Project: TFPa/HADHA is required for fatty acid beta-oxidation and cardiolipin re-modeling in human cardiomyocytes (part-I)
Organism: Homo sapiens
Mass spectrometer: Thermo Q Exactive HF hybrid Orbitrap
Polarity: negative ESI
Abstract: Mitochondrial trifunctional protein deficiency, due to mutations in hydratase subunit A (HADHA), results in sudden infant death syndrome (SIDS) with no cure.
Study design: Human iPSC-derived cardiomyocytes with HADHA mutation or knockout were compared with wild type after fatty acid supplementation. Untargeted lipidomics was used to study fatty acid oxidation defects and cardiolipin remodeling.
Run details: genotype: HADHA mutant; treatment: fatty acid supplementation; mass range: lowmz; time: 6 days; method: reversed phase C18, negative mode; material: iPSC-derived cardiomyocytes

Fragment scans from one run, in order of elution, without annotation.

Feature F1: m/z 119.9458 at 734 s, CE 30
72.4434=77 | 83.4881=100 | 98.1832=99 | 111.9274=99

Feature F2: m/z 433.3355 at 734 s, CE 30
87.0074=29 | 97.0649=19 | 142.9454=20 | 304.2387=22 | 331.2681=100 | 373.3153=64 | 413.2509=19

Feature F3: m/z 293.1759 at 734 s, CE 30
71.0123=6 | 96.9589=5 | 192.1154=5 | 193.1591=9 | 220.1466=34 | 221.1544=95 | 236.1052=100 | 293.1779=32

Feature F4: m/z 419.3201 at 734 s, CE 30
97.0644=50 | 99.0440=68 | 104.3259=43 | 111.5345=53 | 113.0597=100 | 122.3189=44 | 220.6632=75

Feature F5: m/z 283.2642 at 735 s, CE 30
214.1443=1 | 283.2642=100

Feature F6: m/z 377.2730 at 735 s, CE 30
70.0671=13 | 111.3371=14 | 117.4058=14 | 149.9040=14 | 165.0665=14 | 170.6608=14 | 214.2768=100

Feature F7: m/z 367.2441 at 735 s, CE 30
85.8647=99 | 97.9736=100 | 163.0040=98 | 325.6526=98

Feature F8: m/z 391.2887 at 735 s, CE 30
83.9782=10 | 178.2095=10 | 274.7857=9 | 331.2693=100 | 388.7526=10

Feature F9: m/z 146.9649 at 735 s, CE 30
76.0149=98 | 87.6708=100 | 109.5091=96 | 134.3695=100

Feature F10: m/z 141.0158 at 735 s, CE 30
75.1890=51 | 98.9549=100 | 99.9245=47 | 100.7922=52 | 102.3711=53 | 107.2892=56 | 114.5729=51 | 135.4678=53

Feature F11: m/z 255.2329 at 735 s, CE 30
213.0653=1 | 213.0901=1 | 255.2329=100

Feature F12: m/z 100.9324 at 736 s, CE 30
99.9246=54 | 100.9324=100

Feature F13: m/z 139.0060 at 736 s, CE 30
96.9589=100 | 139.0059=38

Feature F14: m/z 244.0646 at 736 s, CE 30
100.9324=38 | 115.9195=100 | 158.9744=37 | 184.0429=44 | 217.9002=10

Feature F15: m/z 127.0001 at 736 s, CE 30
82.2342=100 | 86.9475=92 | 88.8463=87

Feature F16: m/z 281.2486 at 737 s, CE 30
95.0137=1 | 178.1298=1 | 281.2487=100

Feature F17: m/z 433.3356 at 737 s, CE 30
77.0992=23 | 147.8486=20 | 197.1021=20 | 331.2681=100 | 345.8187=23 | 373.3120=79

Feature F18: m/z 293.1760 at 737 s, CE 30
71.0126=7 | 96.9587=4 | 193.1587=8 | 220.1465=32 | 221.1544=93 | 236.1052=100 | 293.1779=34

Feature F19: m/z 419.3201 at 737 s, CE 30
148.4546=59 | 220.6684=100 | 222.2097=57

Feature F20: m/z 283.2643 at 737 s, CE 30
283.1915=1 | 283.2643=100 | 283.3233=1 | 283.3400=1

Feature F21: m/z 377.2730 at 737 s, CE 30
92.5367=18 | 198.0207=17 | 215.3378=17 | 215.5088=100 | 224.0664=19 | 357.9510=21

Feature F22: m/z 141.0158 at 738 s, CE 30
75.0220=79 | 97.0533=64 | 98.9539=89 | 101.0491=72 | 121.0766=86 | 124.1428=100 | 128.8915=76 | 129.8440=77 | 136.1802=72

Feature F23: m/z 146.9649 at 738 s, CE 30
93.1821=100 | 121.4807=82 | 135.6540=75

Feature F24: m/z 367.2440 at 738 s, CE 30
85.9987=9 | 91.1806=8 | 94.4406=11 | 213.3607=100

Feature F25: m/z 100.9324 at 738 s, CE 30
99.9246=54 | 100.9324=100

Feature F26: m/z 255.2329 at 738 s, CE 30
213.0794=1 | 255.2329=100

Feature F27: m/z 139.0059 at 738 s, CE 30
96.9588=100 | 139.0059=35

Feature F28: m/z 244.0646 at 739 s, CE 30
100.9324=37 | 115.9195=100 | 116.9275=6 | 158.9747=33 | 184.0430=34 | 217.9006=7

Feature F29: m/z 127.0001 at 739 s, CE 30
80.9939=100 | 91.3799=97 | 92.3384=95

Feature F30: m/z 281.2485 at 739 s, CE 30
199.1700=1 | 229.2298=1 | 281.2486=100

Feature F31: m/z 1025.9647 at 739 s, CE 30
113.9943=4 | 319.3006=38 | 613.6288=15 | 639.6090=75 | 657.6199=6 | 1025.9629=100

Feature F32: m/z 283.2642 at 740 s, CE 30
70.8142=1 | 283.2642=100

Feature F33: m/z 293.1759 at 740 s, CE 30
71.0126=6 | 96.9589=4 | 192.1152=5 | 193.1591=8 | 220.1467=33 | 221.1544=98 | 236.1053=100 | 293.1781=28

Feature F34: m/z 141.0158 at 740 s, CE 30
85.5505=58 | 98.9552=100 | 135.3851=57

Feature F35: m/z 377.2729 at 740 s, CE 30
72.0019=61 | 93.8636=72 | 97.0649=99 | 113.0598=76 | 219.1411=100 | 281.2649=66 | 345.1696=88 | 362.4272=67

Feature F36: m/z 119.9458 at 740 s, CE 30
94.7968=83 | 119.9457=100

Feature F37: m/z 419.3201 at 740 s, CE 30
87.0077=88 | 99.0441=99 | 113.0596=100 | 113.9669=88 | 154.8145=80 | 193.1619=81 | 242.0511=92 | 399.2924=91

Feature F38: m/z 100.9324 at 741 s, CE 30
99.9246=54 | 100.9324=100

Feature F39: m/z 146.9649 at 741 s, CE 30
73.7132=100

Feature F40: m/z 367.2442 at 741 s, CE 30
105.3976=89 | 132.6059=88 | 157.2213=83 | 167.3875=82 | 197.9303=83 | 276.5577=100 | 338.4496=95

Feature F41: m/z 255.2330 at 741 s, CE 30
213.0682=1 | 255.2329=100

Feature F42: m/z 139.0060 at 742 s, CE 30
96.9589=100 | 139.0061=37

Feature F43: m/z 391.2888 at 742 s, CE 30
228.8938=13 | 230.2839=11 | 318.9715=11 | 331.2673=100

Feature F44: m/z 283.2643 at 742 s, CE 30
283.1912=1 | 283.2039=1 | 283.2643=100 | 283.3403=1 | 283.3533=1

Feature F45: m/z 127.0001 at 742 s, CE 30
70.3096=86 | 78.1970=89 | 89.3665=99 | 90.0829=100 | 107.0401=92 | 124.3514=92

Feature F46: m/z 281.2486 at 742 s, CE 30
116.9713=1 | 201.8911=1 | 281.2487=100

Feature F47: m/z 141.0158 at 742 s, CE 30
98.9546=100 | 137.6752=93

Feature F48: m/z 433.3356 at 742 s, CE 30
120.1564=12 | 161.9920=11 | 214.1527=84 | 222.1072=12 | 279.6952=13 | 331.2655=100 | 373.3132=23

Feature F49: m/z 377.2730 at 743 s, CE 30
108.7262=17 | 175.9270=17 | 215.4010=100 | 234.3556=15 | 277.7654=22

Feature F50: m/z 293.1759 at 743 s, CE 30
71.0125=6 | 193.1593=9 | 220.1464=33 | 221.1544=92 | 236.1052=100 | 293.1780=34

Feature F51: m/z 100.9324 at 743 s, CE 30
99.9246=54 | 100.9324=100

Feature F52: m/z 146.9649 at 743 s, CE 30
112.9871=100

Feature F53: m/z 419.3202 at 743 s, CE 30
79.9047=38 | 97.0647=60 | 113.0598=100 | 201.9583=40 | 238.0379=42 | 304.2355=42

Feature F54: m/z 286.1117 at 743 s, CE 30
166.0320=10 | 184.0431=100 | 201.9776=29 | 204.8517=7 | 225.9777=8 | 226.0900=25 | 270.0002=7

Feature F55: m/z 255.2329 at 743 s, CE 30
255.1509=1 | 255.2329=100 | 255.2837=1 | 255.2967=1

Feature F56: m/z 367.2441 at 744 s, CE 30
78.0480=9 | 101.3903=10 | 166.5397=10 | 213.3566=100 | 235.5080=9 | 284.6676=11 | 326.3858=11

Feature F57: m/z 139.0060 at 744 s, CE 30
96.9588=100 | 139.0059=36

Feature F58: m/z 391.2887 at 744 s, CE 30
104.7506=6 | 109.0167=7 | 119.2381=6 | 215.5070=38 | 331.2668=100

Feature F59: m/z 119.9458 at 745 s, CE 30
81.5828=87 | 88.5921=80 | 90.5469=99 | 95.7912=100 | 110.7326=85

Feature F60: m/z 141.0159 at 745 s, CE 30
94.1630=76 | 98.9550=100 | 117.3321=53 | 121.2797=61

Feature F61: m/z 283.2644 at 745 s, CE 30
283.1659=1 | 283.2643=100 | 283.3239=1 | 283.3393=1

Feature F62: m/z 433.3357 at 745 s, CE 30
150.9800=16 | 296.6983=20 | 331.2677=100 | 373.3134=82

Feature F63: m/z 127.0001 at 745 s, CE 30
85.4464=100 | 113.0516=83 | 119.3220=80
